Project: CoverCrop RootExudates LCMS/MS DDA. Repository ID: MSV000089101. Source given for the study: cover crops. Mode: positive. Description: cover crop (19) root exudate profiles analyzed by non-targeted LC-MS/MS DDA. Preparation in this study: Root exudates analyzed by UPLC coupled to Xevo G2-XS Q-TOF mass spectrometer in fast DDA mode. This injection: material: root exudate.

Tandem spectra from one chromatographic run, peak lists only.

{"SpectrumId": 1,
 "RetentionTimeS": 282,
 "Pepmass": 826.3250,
 "mass": [480.226,560.249,329.105,615.828,561.246,481.224,826.337,463.819,358.205,377.152,161.058,561.281,528.097,598.195],
 "h": [1.00,0.78,0.49,0.31,0.29,0.17,0.14,0.14,0.12,0.12,0.11,0.11,0.10,0.09]}

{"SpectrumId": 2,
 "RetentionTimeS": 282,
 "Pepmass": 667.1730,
 "mass": [667.176,496.137,478.121,342.229,266.084,479.148,211.076,329.084,479.128,651.032,392.118,359.144,406.353,376.096],
 "h": [1.00,0.40,0.21,0.17,0.12,0.11,0.11,0.10,0.10,0.09,0.08,0.08,0.08,0.08]}

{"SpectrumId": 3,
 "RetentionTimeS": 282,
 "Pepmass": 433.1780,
 "mass": [147.041,261.028,193.126,201.006,277.011,416.162,207.066,267.082,415.196,415.301,241.103,415.207,160.118,289.028],
 "h": [1.00,0.91,0.89,0.85,0.80,0.73,0.71,0.71,0.71,0.67,0.65,0.64,0.60,0.60]}

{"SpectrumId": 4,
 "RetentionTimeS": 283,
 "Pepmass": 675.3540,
 "mass": [136.066,475.269,600.577,497.829,113.031,658.245,469.182,103.066,484.081,376.042,121.031,452.187,515.206,248.061],
 "h": [1.00,0.79,0.74,0.65,0.48,0.47,0.44,0.43,0.42,0.41,0.38,0.38,0.38,0.36]}

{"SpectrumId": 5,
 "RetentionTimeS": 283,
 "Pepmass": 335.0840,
 "mass": [281.160,219.102,163.041,257.072,253.150,232.043,243.027,97.070,317.203,262.087,133.104,121.099,149.059,137.135],
 "h": [1.00,0.70,0.64,0.59,0.56,0.52,0.50,0.50,0.50,0.46,0.45,0.43,0.43,0.42]}

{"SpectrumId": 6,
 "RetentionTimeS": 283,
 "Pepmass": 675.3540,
 "mass": [596.307,487.124,423.146,638.443,485.290,259.088,292.172,229.171,615.178,543.232,393.174,515.215,615.391,468.285],
 "h": [1.00,0.99,0.86,0.85,0.76,0.62,0.61,0.59,0.57,0.55,0.54,0.51,0.51,0.46]}

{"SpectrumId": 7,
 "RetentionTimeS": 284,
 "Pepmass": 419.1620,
 "mass": [361.179,123.048,346.188,378.110,361.198,93.075,337.183,384.221,113.035,100.113,227.178,285.196,303.177,337.114],
 "h": [1.00,0.33,0.21,0.20,0.19,0.19,0.19,0.18,0.17,0.16,0.15,0.14,0.14,0.14]}

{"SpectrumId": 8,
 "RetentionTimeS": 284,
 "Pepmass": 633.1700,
 "mass": [478.129,480.143,462.124,488.848,434.140,478.156,447.133,169.069,450.138,515.274,496.149,356.095,372.138,107.046],
 "h": [1.00,0.46,0.33,0.29,0.29,0.27,0.22,0.18,0.17,0.17,0.17,0.16,0.16,0.16]}

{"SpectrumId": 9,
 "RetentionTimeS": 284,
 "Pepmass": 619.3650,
 "mass": [469.331,451.325,470.351,231.173,601.366,205.163,223.181,187.146,602.372,434.323,150.084,357.159,295.169,209.140],
 "h": [1.00,0.86,0.63,0.56,0.53,0.40,0.38,0.34,0.33,0.31,0.31,0.31,0.30,0.30]}

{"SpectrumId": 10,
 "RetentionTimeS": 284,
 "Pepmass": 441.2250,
 "mass": [175.159,236.067,405.092,380.100,424.158,232.140,127.076,244.114,213.193,266.052,341.243,423.259,83.085,147.111],
 "h": [1.00,0.94,0.64,0.61,0.52,0.46,0.44,0.44,0.40,0.39,0.39,0.38,0.37,0.36]}

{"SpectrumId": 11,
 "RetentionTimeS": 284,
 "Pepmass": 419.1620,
 "mass": [361.182,362.186,401.183,405.125,303.147,207.067,251.148,297.135,147.048,233.078,60.047,219.106,366.191,402.207],
 "h": [1.00,0.15,0.10,0.07,0.07,0.07,0.06,0.06,0.06,0.05,0.05,0.05,0.05,0.05]}

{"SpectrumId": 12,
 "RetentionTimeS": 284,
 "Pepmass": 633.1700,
 "mass": [478.126,480.141,462.133,496.134,434.141,289.120,287.105,463.134,173.065,615.161,332.083,141.078,450.127,315.095],
 "h": [1.00,0.96,0.94,0.54,0.44,0.41,0.34,0.32,0.32,0.28,0.27,0.27,0.26,0.26]}

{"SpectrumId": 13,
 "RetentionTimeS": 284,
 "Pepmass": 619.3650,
 "mass": [601.378,469.327,393.282,601.356,375.274,576.252,470.347,175.150,602.391,206.159,203.149,205.153,421.304,231.136],
 "h": [1.00,0.75,0.56,0.50,0.46,0.42,0.37,0.36,0.32,0.32,0.30,0.29,0.29,0.28]}

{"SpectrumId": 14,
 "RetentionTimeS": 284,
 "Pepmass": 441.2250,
 "mass": [441.228,353.249,114.089,211.161,227.176,317.744,179.154,237.999,191.073,343.213,100.118,268.212,121.099,86.061],
 "h": [1.00,0.38,0.37,0.33,0.29,0.23,0.22,0.21,0.21,0.21,0.20,0.18,0.17,0.17]}

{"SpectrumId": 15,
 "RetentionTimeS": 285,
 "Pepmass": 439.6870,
 "mass": [419.198,189.169,338.167,320.200,422.125,371.092,215.148,231.179,244.135,321.147,422.175,419.216,284.147,293.192],
 "h": [1.00,0.78,0.58,0.53,0.50,0.43,0.40,0.40,0.40,0.40,0.40,0.39,0.38,0.37]}

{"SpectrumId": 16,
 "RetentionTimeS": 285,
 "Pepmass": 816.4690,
 "mass": [487.340,505.350,249.185,469.338,619.394,488.339,469.322,488.362,637.388,638.401,637.411,470.331,267.198,506.361],
 "h": [1.00,0.40,0.21,0.18,0.18,0.17,0.16,0.15,0.11,0.10,0.10,0.09,0.09,0.06]}

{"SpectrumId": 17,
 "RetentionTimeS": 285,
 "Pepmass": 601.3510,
 "mass": [601.359,470.339,469.338,487.338,433.302,263.139,468.100,452.332,238.115,594.202,488.849,573.398,187.151,553.379],
 "h": [1.00,0.35,0.27,0.26,0.24,0.21,0.20,0.17,0.17,0.16,0.15,0.15,0.15,0.15]}

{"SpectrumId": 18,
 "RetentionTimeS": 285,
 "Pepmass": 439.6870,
 "mass": [419.202,114.092,203.147,248.093,241.198,112.118,394.141,406.180,215.123,362.108,167.076,217.158,337.997,424.159],
 "h": [1.00,0.56,0.44,0.43,0.37,0.36,0.36,0.36,0.35,0.35,0.34,0.34,0.34,0.33]}

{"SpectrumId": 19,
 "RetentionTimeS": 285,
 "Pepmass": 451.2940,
 "mass": [222.041,433.308,451.293,145.102,159.117,203.145,352.187,231.182,189.167,247.137,231.138,147.118,187.153,148.131],
 "h": [1.00,0.98,0.72,0.64,0.63,0.59,0.56,0.55,0.53,0.52,0.51,0.49,0.48,0.46]}

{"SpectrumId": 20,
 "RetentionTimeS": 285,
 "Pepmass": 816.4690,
 "mass": [487.343,505.355,488.348,249.184,637.391,469.330,506.364,619.385,267.201,371.079,638.396,470.359,620.391,470.336],
 "h": [1.00,0.38,0.37,0.25,0.23,0.22,0.17,0.11,0.08,0.06,0.06,0.05,0.05,0.04]}

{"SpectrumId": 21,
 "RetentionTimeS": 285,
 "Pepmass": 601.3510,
 "mass": [127.043,469.332,205.159,255.180,470.334,409.313,553.359,583.384,434.312,105.077,189.163,213.124,112.114,219.176],
 "h": [1.00,0.87,0.83,0.62,0.58,0.55,0.53,0.51,0.48,0.44,0.43,0.42,0.42,0.42]}

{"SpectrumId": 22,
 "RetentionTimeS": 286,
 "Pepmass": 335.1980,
 "mass": [261.185,253.157,171.081,262.093,255.142,200.128,128.113,122.101,262.102,112.119,263.090,163.044,262.192,253.112],
 "h": [1.00,0.78,0.33,0.26,0.21,0.16,0.14,0.14,0.14,0.13,0.13,0.11,0.11,0.10]}

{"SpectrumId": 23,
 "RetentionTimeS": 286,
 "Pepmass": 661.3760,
 "mass": [171.064,433.112,415.099,226.156,171.073,433.128,618.314,271.072,85.026,397.098,337.207,471.353,574.345,295.071],
 "h": [1.00,0.70,0.42,0.32,0.25,0.24,0.23,0.21,0.18,0.18,0.17,0.17,0.17,0.16]}

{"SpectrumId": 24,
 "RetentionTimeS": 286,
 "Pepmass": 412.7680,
 "mass": [114.093,155.127,196.171,148.119,96.083,146.103,112.113,288.071,340.258,141.042,268.217,367.235,228.155,373.189],
 "h": [1.00,0.28,0.22,0.17,0.15,0.15,0.14,0.13,0.13,0.12,0.12,0.12,0.12,0.11]}

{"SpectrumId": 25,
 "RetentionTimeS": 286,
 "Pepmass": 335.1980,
 "mass": [261.189,253.151,335.199,171.081,243.176,121.108,281.189,262.193,105.072,145.065,253.123,304.197,135.003,145.101],
 "h": [1.00,0.32,0.23,0.19,0.10,0.09,0.08,0.08,0.08,0.07,0.07,0.07,0.07,0.06]}

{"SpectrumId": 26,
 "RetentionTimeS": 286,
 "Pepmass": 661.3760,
 "mass": [171.067,433.108,560.398,273.110,85.029,127.043,430.279,271.067,597.330,415.103,203.032,360.086,433.241,351.744],
 "h": [1.00,0.90,0.16,0.14,0.12,0.12,0.11,0.10,0.10,0.09,0.09,0.09,0.08,0.08]}

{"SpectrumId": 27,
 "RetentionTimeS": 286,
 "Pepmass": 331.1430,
 "mass": [273.168,233.058,189.062,147.059,270.186,189.075,164.054,249.175,148.041,287.213,147.047,287.226,147.068,274.189],
 "h": [1.00,0.71,0.56,0.43,0.38,0.30,0.23,0.21,0.19,0.18,0.18,0.17,0.16,0.16]}

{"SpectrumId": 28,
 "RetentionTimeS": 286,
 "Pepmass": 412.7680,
 "mass": [114.092,155.014,268.218,196.167,228.157,227.177,220.185,212.170,200.038,115.094,149.137,207.089,155.129,211.151],
 "h": [1.00,0.26,0.22,0.21,0.18,0.17,0.15,0.14,0.12,0.12,0.12,0.10,0.10,0.10]}

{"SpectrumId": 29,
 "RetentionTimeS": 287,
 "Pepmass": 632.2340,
 "mass": [602.272,480.146,379.204,614.246,371.114,602.244,478.131,615.263,232.168,462.127,632.230,376.080,154.058,383.116],
 "h": [1.00,0.69,0.62,0.61,0.52,0.44,0.44,0.44,0.43,0.41,0.41,0.39,0.39,0.36]}

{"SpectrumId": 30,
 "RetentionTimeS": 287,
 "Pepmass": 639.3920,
 "mass": [621.393,603.391,604.395,621.420,622.404,603.371,417.314,207.181,573.374,137.067,639.398,175.143,513.199,453.347],
 "h": [1.00,0.81,0.55,0.42,0.33,0.24,0.21,0.19,0.17,0.16,0.16,0.16,0.15,0.15]}

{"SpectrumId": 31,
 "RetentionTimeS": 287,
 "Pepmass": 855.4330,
 "mass": [855.438,560.260,626.498,445.896,837.388,312.142,113.044,392.886,779.148,110.035,788.280,226.107,818.636,335.216],
 "h": [1.00,0.08,0.04,0.04,0.04,0.03,0.03,0.03,0.03,0.02,0.02,0.02,0.02,0.02]}

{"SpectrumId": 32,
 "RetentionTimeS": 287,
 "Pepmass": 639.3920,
 "mass": [603.391,621.410,365.210,621.370,205.166,175.150,635.717,623.167,453.330,585.391,147.126,338.262,498.214,500.846],
 "h": [1.00,0.51,0.24,0.23,0.23,0.22,0.22,0.21,0.17,0.17,0.16,0.15,0.15,0.14]}

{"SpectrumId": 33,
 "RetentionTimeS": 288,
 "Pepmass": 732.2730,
 "mass": [732.284,351.087,483.123,715.292,714.270,714.303,715.251,582.239,704.312,565.230,481.115,484.128,352.105,232.143],
 "h": [1.00,0.21,0.13,0.10,0.10,0.09,0.03,0.03,0.03,0.02,0.02,0.02,0.02,0.02]}

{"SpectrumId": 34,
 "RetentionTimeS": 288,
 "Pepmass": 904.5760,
 "mass": [904.573,265.130,869.103,547.322,819.505,258.074,409.155,563.780,262.159,848.598,828.376,821.219,844.244,268.129],
 "h": [1.00,0.04,0.03,0.02,0.02,0.02,0.02,0.02,0.02,0.02,0.02,0.02,0.02,0.02]}

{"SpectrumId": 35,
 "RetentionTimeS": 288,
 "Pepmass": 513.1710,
 "mass": [451.195,107.052,300.182,394.106,471.390,346.190,513.168,365.188,211.073,251.168,150.097,303.163,404.283,328.074],
 "h": [1.00,0.34,0.30,0.24,0.23,0.23,0.21,0.21,0.19,0.18,0.18,0.16,0.16,0.16]}

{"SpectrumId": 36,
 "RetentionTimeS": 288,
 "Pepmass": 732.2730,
 "mass": [732.282,351.097,351.083,714.291,341.115,483.138,527.119,714.268,582.254,526.232,484.150,715.276,418.686,407.107],
 "h": [1.00,0.22,0.21,0.08,0.08,0.08,0.07,0.06,0.06,0.05,0.05,0.05,0.05,0.04]}

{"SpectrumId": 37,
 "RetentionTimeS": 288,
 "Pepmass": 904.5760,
 "mass": [904.576,535.251,721.157,541.722,204.130,457.242,901.215,497.145,337.207,744.296,669.803,815.726,410.165,767.344],
 "h": [1.00,0.05,0.04,0.03,0.03,0.03,0.03,0.03,0.03,0.03,0.02,0.02,0.02,0.02]}

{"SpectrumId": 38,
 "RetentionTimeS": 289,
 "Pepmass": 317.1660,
 "mass": [300.156,133.100,282.109,107.052,157.065,139.063,147.121,98.097,300.168,163.038,239.076,189.102,218.112,106.069],
 "h": [1.00,0.65,0.60,0.42,0.38,0.37,0.36,0.35,0.33,0.32,0.32,0.29,0.29,0.29]}

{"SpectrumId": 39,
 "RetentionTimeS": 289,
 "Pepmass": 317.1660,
 "mass": [300.156,123.087,149.071,82.083,135.122,122.061,234.133,259.054,168.137,204.066,103.115,114.098,275.183,300.200],
 "h": [1.00,0.42,0.41,0.39,0.39,0.31,0.29,0.25,0.24,0.24,0.22,0.22,0.22,0.22]}

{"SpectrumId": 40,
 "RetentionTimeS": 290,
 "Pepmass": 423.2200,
 "mass": [351.742,343.216,388.122,340.046,305.116,114.089,405.234,121.026,197.030,185.098,352.245,279.211,207.111,201.055],
 "h": [1.00,0.62,0.50,0.45,0.43,0.40,0.40,0.39,0.38,0.38,0.38,0.33,0.33,0.32]}

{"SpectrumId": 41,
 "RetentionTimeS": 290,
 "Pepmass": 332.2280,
 "mass": [176.032,302.249,314.201,232.100,314.215,332.232,182.095,314.133,135.134,251.149,215.069,223.182,239.057,112.108],
 "h": [1.00,0.74,0.69,0.66,0.56,0.47,0.46,0.46,0.43,0.41,0.40,0.38,0.38,0.37]}

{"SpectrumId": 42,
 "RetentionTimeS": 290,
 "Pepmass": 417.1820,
 "mass": [255.164,375.170,377.194,181.066,210.148,249.152,376.146,284.035,376.214,245.057,252.137,216.080,209.120,213.115],
 "h": [1.00,0.86,0.47,0.41,0.39,0.38,0.37,0.36,0.36,0.35,0.34,0.33,0.31,0.30]}

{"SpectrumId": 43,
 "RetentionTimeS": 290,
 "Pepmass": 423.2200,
 "mass": [405.206,406.767,210.149,351.755,173.063,133.103,359.020,182.110,365.192,84.083,252.128,317.016,351.731,300.717],
 "h": [1.00,0.76,0.62,0.61,0.54,0.51,0.51,0.48,0.48,0.46,0.45,0.45,0.45,0.44]}

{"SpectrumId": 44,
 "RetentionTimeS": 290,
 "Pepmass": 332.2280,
 "mass": [232.088,81.073,225.169,247.092,111.082,272.194,269.189,305.119,166.066,159.118,201.168,216.055,109.108,287.060],
 "h": [1.00,0.75,0.46,0.44,0.43,0.43,0.40,0.40,0.39,0.38,0.38,0.38,0.36,0.34]}

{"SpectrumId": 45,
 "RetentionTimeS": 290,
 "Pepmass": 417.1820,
 "mass": [255.164,306.218,375.161,275.192,187.120,151.125,308.128,357.177,172.147,103.045,317.157,196.170,164.114,375.177],
 "h": [1.00,0.80,0.79,0.48,0.47,0.46,0.42,0.41,0.38,0.37,0.36,0.35,0.35,0.33]}

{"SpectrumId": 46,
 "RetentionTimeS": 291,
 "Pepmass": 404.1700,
 "mass": [309.756,199.156,171.122,296.175,358.212,121.067,386.195,166.023,258.177,261.155,365.205,387.182,306.137,123.088],
 "h": [1.00,0.93,0.79,0.74,0.67,0.65,0.63,0.51,0.50,0.50,0.50,0.50,0.49,0.47]}

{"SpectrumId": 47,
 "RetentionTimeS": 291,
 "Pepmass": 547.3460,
 "mass": [401.112,529.131,128.073,529.075,258.162,324.122,241.156,538.848,403.039,417.299,183.129,446.278,312.132,313.178],
 "h": [1.00,1.00,0.91,0.82,0.71,0.66,0.64,0.64,0.57,0.57,0.55,0.55,0.54,0.54]}

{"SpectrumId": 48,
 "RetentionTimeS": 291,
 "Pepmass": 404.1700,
 "mass": [322.248,387.187,342.208,177.080,363.176,243.021,161.064,121.056,404.172,249.049,224.066,365.196,196.170,100.119],
 "h": [1.00,0.98,0.93,0.83,0.82,0.78,0.75,0.68,0.68,0.67,0.65,0.63,0.60,0.58]}

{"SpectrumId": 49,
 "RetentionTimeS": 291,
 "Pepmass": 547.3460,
 "mass": [111.084,249.120,165.059,475.293,506.232,112.118,530.418,511.360,197.145,194.126,219.101,465.357,530.393,489.207],
 "h": [1.00,0.91,0.66,0.57,0.57,0.56,0.56,0.51,0.47,0.46,0.46,0.45,0.41,0.40]}

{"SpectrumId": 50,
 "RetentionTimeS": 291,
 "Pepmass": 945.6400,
 "mass": [945.640,787.706,937.275,491.376,802.284,543.147,869.351,910.394,425.178,223.075,605.423,785.680,615.190,909.530],
 "h": [1.00,0.04,0.04,0.02,0.02,0.02,0.02,0.02,0.02,0.02,0.02,0.02,0.01,0.01]}

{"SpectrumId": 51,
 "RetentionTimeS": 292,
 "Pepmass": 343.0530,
 "mass": [283.059,251.033,315.084,227.069,255.061,121.101,223.039,252.045,105.082,256.082,100.114,195.043,252.033,265.088],
 "h": [1.00,0.61,0.46,0.41,0.35,0.27,0.22,0.22,0.16,0.14,0.14,0.14,0.14,0.14]}

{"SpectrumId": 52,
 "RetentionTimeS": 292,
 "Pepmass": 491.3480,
 "mass": [473.363,474.366,223.169,474.351,455.350,217.157,205.159,250.064,176.066,255.192,217.173,329.250,289.011,315.230],
 "h": [1.00,0.16,0.15,0.08,0.06,0.06,0.06,0.05,0.05,0.04,0.04,0.04,0.03,0.03]}

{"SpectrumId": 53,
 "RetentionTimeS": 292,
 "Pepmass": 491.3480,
 "mass": [473.366,474.365,455.356,223.175,455.229,109.107,235.165,267.212,406.711,186.016,323.083,360.125,191.148,398.315],
 "h": [1.00,0.24,0.18,0.12,0.10,0.09,0.08,0.07,0.06,0.06,0.06,0.06,0.06,0.06]}

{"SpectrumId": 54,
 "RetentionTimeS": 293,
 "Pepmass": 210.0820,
 "mass": [112.040,150.050,122.059,154.049,126.058,182.094,113.045,195.113,150.060,195.085,105.032,167.082,154.043,180.066],
 "h": [1.00,0.18,0.16,0.14,0.13,0.12,0.11,0.10,0.08,0.08,0.08,0.07,0.07,0.07]}

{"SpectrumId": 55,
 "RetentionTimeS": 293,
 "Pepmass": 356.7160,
 "mass": [114.091,148.123,313.192,314.201,182.155,338.217,121.029,254.208,218.099,284.184,230.128,107.087,209.095,339.208],
 "h": [1.00,0.24,0.22,0.20,0.19,0.18,0.15,0.14,0.14,0.13,0.12,0.11,0.11,0.11]}

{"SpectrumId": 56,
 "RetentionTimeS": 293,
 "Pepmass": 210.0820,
 "mass": [112.039,67.057,150.055,77.042,154.043,127.055,182.067,95.085,181.071,120.994,105.031,84.045,85.015,195.100],
 "h": [1.00,0.14,0.14,0.12,0.12,0.10,0.09,0.09,0.08,0.07,0.07,0.06,0.06,0.06]}

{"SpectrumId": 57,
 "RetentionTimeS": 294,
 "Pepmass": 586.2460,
 "mass": [337.104,337.120,201.053,137.061,305.078,355.113,338.110,213.122,213.051,569.225,325.104,201.065,355.129,569.162],
 "h": [1.00,0.49,0.24,0.22,0.19,0.15,0.15,0.13,0.12,0.11,0.11,0.09,0.09,0.09]}

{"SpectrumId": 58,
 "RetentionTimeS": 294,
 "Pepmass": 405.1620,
 "mass": [365.193,387.192,112.112,307.156,359.207,347.182,364.144,327.171,204.071,347.205,196.057,379.186,204.080,387.176],
 "h": [1.00,0.28,0.22,0.20,0.17,0.15,0.14,0.13,0.13,0.12,0.11,0.10,0.09,0.09]}

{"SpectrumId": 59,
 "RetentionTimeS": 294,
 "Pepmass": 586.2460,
 "mass": [337.107,355.123,305.073,325.104,201.051,137.056,334.108,338.117,260.082,305.085,338.101,232.158,544.376,356.123],
 "h": [1.00,0.14,0.13,0.11,0.09,0.07,0.07,0.06,0.06,0.06,0.05,0.05,0.05,0.04]}

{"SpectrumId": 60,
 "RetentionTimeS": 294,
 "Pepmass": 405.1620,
 "mass": [365.205,365.192,347.141,388.228,123.123,240.111,245.110,281.092,387.200,197.098,137.133,293.073,364.156,134.098],
 "h": [1.00,0.83,0.63,0.56,0.48,0.48,0.48,0.46,0.46,0.43,0.39,0.39,0.38,0.37]}

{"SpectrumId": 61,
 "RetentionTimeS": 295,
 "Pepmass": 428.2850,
 "mass": [114.092,266.224,388.167,210.146,279.204,266.211,347.170,115.092,265.229,219.095,411.206,166.121,410.273,392.304],
 "h": [1.00,0.21,0.21,0.20,0.20,0.17,0.16,0.13,0.13,0.13,0.11,0.10,0.10,0.10]}

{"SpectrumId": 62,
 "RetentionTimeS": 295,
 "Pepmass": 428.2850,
 "mass": [114.092,210.145,210.161,266.212,326.850,125.099,245.201,366.234,283.232,272.134,313.125,234.086,99.045,166.119],
 "h": [1.00,0.52,0.44,0.39,0.34,0.22,0.19,0.17,0.16,0.15,0.15,0.14,0.14,0.13]}

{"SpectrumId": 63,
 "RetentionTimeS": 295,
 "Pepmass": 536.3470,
 "mass": [389.143,464.338,464.831,247.169,389.652,235.170,335.753,201.064,351.246,362.752,464.274,454.240,286.128,193.149],
 "h": [1.00,0.77,0.34,0.26,0.26,0.20,0.19,0.19,0.19,0.18,0.18,0.17,0.16,0.15]}

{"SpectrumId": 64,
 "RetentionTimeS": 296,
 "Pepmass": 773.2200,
 "mass": [773.227,522.113,712.363,225.105,567.141,586.597,714.289,581.178,153.059,556.169,764.655,624.344,714.468,281.143],
 "h": [1.00,0.01,0.01,0.01,0.01,0.01,0.01,0.01,0.01,0.01,0.01,0.01,0.01,0.01]}

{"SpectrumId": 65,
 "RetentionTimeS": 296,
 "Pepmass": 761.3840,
 "mass": [761.390,482.193,541.082,689.227,562.278,745.187,625.695,688.691,203.087,612.446,230.119,279.131,744.303,636.679],
 "h": [1.00,0.03,0.03,0.02,0.02,0.02,0.01,0.01,0.01,0.01,0.01,0.01,0.01,0.01]}

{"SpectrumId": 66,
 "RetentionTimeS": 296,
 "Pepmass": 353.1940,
 "mass": [244.157,162.123,162.135,245.158,134.105,190.086,163.132,353.197,335.190,244.172,280.139,279.075,127.054,190.095],
 "h": [1.00,0.98,0.96,0.51,0.35,0.32,0.28,0.22,0.19,0.18,0.16,0.16,0.15,0.13]}

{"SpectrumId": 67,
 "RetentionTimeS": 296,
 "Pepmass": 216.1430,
 "mass": [201.158,175.118,147.109,173.124,128.070,146.075,160.113,175.158,172.123,147.099,184.130,172.112,186.121,174.129],
 "h": [1.00,0.75,0.73,0.72,0.69,0.69,0.69,0.69,0.61,0.61,0.59,0.56,0.51,0.50]}

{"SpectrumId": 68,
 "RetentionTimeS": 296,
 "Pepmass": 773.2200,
 "mass": [773.224,581.175,642.865,616.158,587.813,764.828,752.823],
 "h": [1.00,0.03,0.01,0.01,0.01,0.01,0.01]}

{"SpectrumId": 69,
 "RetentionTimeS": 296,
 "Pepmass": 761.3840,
 "mass": [761.392,470.223,382.042,563.170,541.092,266.074,571.784,712.257,306.052,459.814,516.020,626.808,702.358,355.120],
 "h": [1.00,0.03,0.03,0.03,0.03,0.03,0.03,0.02,0.02,0.02,0.02,0.02,0.02,0.02]}

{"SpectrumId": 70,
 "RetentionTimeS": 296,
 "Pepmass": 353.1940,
 "mass": [162.129,244.155,244.166,123.092,179.122,163.136,229.138,225.134,97.066,191.104,168.105,245.167,217.023,235.136],
 "h": [1.00,0.36,0.32,0.15,0.12,0.12,0.11,0.10,0.09,0.08,0.08,0.08,0.07,0.07]}

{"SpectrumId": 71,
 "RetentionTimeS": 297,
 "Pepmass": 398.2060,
 "mass": [316.167,317.177,207.067,173.107,358.072,201.075,357.071,270.117,107.090,287.146,221.087,149.027,132.107,201.167],
 "h": [1.00,0.19,0.09,0.07,0.07,0.07,0.06,0.06,0.05,0.05,0.05,0.05,0.04,0.04]}

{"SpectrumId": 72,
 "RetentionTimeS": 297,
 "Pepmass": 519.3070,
 "mass": [501.326,247.167,470.316,501.308,247.181,502.348,483.312,491.315,147.119,229.171,133.112,135.118,153.089,165.099],
 "h": [1.00,0.47,0.43,0.43,0.42,0.41,0.28,0.26,0.22,0.21,0.20,0.19,0.17,0.17]}

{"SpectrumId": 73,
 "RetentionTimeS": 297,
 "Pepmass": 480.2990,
 "mass": [301.143,412.774,351.743,301.163,351.255,408.292,342.247,302.198,352.242,114.090,463.177,463.196,246.076,207.094],
 "h": [1.00,0.95,0.91,0.83,0.78,0.74,0.71,0.57,0.49,0.45,0.36,0.36,0.31,0.30]}

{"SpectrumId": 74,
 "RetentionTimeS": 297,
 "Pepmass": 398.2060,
 "mass": [316.169,317.171,316.154,128.143,260.132,287.138,288.153,207.067,149.024,172.162,279.156,357.058,121.098,268.179],
 "h": [1.00,0.43,0.30,0.13,0.13,0.12,0.12,0.11,0.10,0.08,0.08,0.06,0.06,0.06]}

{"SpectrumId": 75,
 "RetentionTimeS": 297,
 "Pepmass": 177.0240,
 "mass": [89.040,134.036,89.036,117.038,117.031,78.045,89.007,119.086,135.038,145.035,103.059,149.059,115.049,150.036],
 "h": [1.00,0.53,0.51,0.29,0.19,0.13,0.12,0.12,0.11,0.10,0.10,0.09,0.09,0.08]}

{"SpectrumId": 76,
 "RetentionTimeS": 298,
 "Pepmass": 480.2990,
 "mass": [351.258,408.289,352.243,295.215,351.742,436.163,407.786,351.765,395.035,294.701,407.802,295.701,114.096,344.257],
 "h": [1.00,0.93,0.74,0.71,0.58,0.57,0.55,0.47,0.44,0.44,0.39,0.37,0.35,0.35]}

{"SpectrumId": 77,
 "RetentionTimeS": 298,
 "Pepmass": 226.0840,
 "mass": [211.137,210.128,196.113,167.064,185.078,185.067,120.087,92.065,116.056,93.072,138.100,197.116,185.132,119.087],
 "h": [1.00,0.60,0.57,0.50,0.33,0.32,0.27,0.27,0.23,0.23,0.22,0.20,0.18,0.17]}

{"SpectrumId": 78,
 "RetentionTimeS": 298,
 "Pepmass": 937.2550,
 "mass": [642.321,643.332,544.261,147.074,218.112,642.352,425.210,755.401,201.088,263.019,360.109,920.645,828.393,820.882],
 "h": [1.00,0.43,0.21,0.20,0.17,0.16,0.14,0.12,0.11,0.10,0.09,0.09,0.09,0.08]}

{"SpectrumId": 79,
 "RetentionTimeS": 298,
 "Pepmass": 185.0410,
 "mass": [167.061,140.051,158.098,116.069,140.062,84.963,167.087,168.063,143.072,168.069,128.062,102.958,130.074,171.105],
 "h": [1.00,0.45,0.08,0.07,0.06,0.06,0.06,0.05,0.04,0.04,0.03,0.03,0.03,0.03]}

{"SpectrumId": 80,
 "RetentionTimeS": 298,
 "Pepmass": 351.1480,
 "mass": [311.188,333.165,323.105,311.174,308.077,317.749,293.149,324.097,293.124,153.070,236.171,127.085,145.027,288.162],
 "h": [1.00,0.39,0.28,0.28,0.24,0.23,0.21,0.18,0.16,0.15,0.15,0.14,0.14,0.14]}

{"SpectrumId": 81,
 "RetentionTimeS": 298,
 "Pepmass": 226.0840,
 "mass": [211.138,210.129,167.060,167.068,196.111,178.071,212.154,168.075,127.058,137.095,200.062,98.963,145.076,183.073],
 "h": [1.00,0.94,0.88,0.78,0.58,0.48,0.41,0.40,0.39,0.29,0.29,0.26,0.25,0.25]}

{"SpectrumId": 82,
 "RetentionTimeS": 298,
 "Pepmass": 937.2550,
 "mass": [642.326,642.305,496.259,643.320,218.115,147.074,544.261,699.137,586.276,317.176,425.219,829.884,916.304,399.179],
 "h": [1.00,0.38,0.36,0.34,0.27,0.24,0.23,0.20,0.19,0.19,0.19,0.18,0.18,0.17]}

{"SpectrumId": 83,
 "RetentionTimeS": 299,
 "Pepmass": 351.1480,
 "mass": [293.137,311.186,316.938,323.088,123.120,308.068,270.034,280.073,247.137,109.111,238.014,324.098,336.066,237.109],
 "h": [1.00,0.98,0.51,0.49,0.45,0.44,0.42,0.30,0.29,0.28,0.23,0.23,0.23,0.21]}

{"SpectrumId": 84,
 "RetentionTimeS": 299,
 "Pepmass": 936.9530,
 "mass": [218.112,642.337,927.869,545.249,642.313,755.412,676.385,936.949,622.317,533.188,626.279,814.891,643.329,843.756],
 "h": [1.00,0.93,0.84,0.70,0.67,0.65,0.62,0.61,0.60,0.52,0.52,0.50,0.49,0.46]}

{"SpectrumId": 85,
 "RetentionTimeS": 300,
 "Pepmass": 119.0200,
 "mass": [91.055,65.040,75.022,77.036,65.037,104.064,66.044,57.051,58.069,78.048,92.054,104.055,101.038,75.018],
 "h": [1.00,0.23,0.11,0.07,0.06,0.05,0.04,0.04,0.04,0.04,0.04,0.04,0.04,0.04]}

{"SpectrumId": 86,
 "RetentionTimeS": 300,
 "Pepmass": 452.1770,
 "mass": [434.175,114.090,198.064,292.174,435.204,270.141,139.080,185.136,262.135,436.136,227.169,434.252,435.259,425.356],
 "h": [1.00,0.78,0.60,0.52,0.52,0.51,0.46,0.46,0.45,0.45,0.43,0.41,0.41,0.39]}

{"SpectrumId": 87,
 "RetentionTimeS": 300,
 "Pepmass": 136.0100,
 "mass": [81.033,68.013,80.049,81.041,68.017,108.043,109.056,80.054,53.041,62.016,92.023,77.031,107.036,109.043],
 "h": [1.00,0.63,0.31,0.23,0.21,0.15,0.14,0.13,0.08,0.07,0.06,0.05,0.05,0.04]}

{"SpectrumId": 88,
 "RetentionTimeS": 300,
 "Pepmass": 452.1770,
 "mass": [227.168,114.093,377.096,434.183,409.303,295.156,320.098,133.054,130.091,308.086,121.063,271.055,417.137,93.075],
 "h": [1.00,0.82,0.82,0.82,0.75,0.72,0.71,0.63,0.62,0.59,0.56,0.56,0.56,0.53]}

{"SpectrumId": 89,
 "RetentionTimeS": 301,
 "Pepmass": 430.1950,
 "mass": [298.179,159.120,164.075,340.192,208.098,190.086,162.065,389.198,299.186,312.194,148.076,341.202,208.116,162.057],
 "h": [1.00,0.76,0.57,0.38,0.35,0.33,0.28,0.23,0.22,0.20,0.18,0.17,0.14,0.12]}

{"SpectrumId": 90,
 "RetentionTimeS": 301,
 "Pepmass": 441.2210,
 "mass": [246.058,366.268,100.115,143.091,271.203,282.039,328.150,424.310,282.210,360.155,407.256,157.109,265.887,398.192],
 "h": [1.00,0.86,0.81,0.73,0.66,0.66,0.66,0.65,0.61,0.57,0.56,0.54,0.52,0.52]}

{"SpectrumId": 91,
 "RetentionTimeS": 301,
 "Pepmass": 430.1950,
 "mass": [298.179,159.116,164.074,298.190,190.086,340.186,312.193,162.053,148.075,340.199,190.095,208.093,121.066,430.193],
 "h": [1.00,0.57,0.52,0.45,0.41,0.33,0.33,0.28,0.28,0.21,0.21,0.21,0.17,0.16]}
